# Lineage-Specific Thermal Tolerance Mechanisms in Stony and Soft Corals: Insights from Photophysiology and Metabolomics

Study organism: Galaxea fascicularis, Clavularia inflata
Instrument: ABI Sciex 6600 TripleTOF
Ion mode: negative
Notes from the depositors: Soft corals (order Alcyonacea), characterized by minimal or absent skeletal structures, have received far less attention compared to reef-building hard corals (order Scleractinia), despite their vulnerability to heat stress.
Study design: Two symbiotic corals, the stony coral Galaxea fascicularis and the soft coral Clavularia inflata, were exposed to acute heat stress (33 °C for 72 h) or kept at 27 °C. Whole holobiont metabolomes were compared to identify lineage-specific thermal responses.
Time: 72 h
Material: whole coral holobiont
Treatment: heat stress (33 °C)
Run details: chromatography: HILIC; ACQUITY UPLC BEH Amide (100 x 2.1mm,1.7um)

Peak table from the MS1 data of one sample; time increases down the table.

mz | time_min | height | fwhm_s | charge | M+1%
475.975 | 6.19 | 7.4e5 | 7 | - | -
127.001 | 6.20 | 8.8e6 | 8 | - | -
704.919 | 6.20 | 7.8e6 | 7 | - | -
638.947 | 6.20 | 5.3e6 | 7 | - | -
880.906 | 6.20 | 4.9e6 | 5 | 2 | 55
818.900 | 6.20 | 4.7e6 | 5 | - | -
851.884 | 6.20 | 4.2e6 | 7 | 1 | 24
724.916 | 6.20 | 3.9e6 | 6 | - | -
830.879 | 6.20 | 2.7e6 | 7 | - | -
777.898 | 6.20 | 2.7e6 | 6 | 2 | 53
683.914 | 6.20 | 2.6e6 | 7 | - | -
742.458 | 6.20 | 2.2e6 | 5 | - | -
557.953 | 6.20 | 2.0e6 | 6 | - | -
736.896 | 6.20 | 2.0e6 | 6 | - | -
828.426 | 6.20 | 2.0e6 | 4 | 2 | 92
545.973 | 6.20 | 1.9e6 | 5 | - | -
478.975 | 6.20 | 1.8e6 | 7 | - | -
744.912 | 6.20 | 1.7e6 | 8 | - | -
883.861 | 6.20 | 1.6e6 | 7 | - | -
724.984 | 6.20 | 1.5e6 | 6 | - | -
992.433 | 6.20 | 1.3e6 | 5 | - | -
860.403 | 6.20 | 1.3e6 | 7 | - | -
1133.837 | 6.20 | 1.3e6 | 6 | - | -
1063.814 | 6.20 | 1.2e6 | 7 | - | -
913.386 | 6.20 | 1.2e6 | 4 | - | -
730.477 | 6.20 | 1.2e6 | 4 | - | -
1010.831 | 6.20 | 1.1e6 | 6 | - | -
607.472 | 6.20 | 1.1e6 | 5 | - | -
619.452 | 6.20 | 1.0e6 | 7 | - | -
1028.373 | 6.20 | 9.9e5 | 5 | - | -
589.931 | 6.20 | 9.9e5 | 5 | - | -
895.842 | 6.20 | 9.5e5 | 7 | - | -
619.020 | 6.20 | 9.4e5 | 5 | - | -
687.878 | 6.20 | 9.3e5 | 6 | - | -
989.827 | 6.20 | 6.5e5 | 5 | - | -
757.901 | 6.21 | 3.7e6 | 6 | - | -
556.944 | 6.21 | 2.5e6 | 9 | - | -
728.880 | 6.21 | 2.3e6 | 7 | - | -
769.882 | 6.21 | 1.9e6 | 7 | 2 | 67
675.898 | 6.21 | 1.7e6 | 7 | - | -
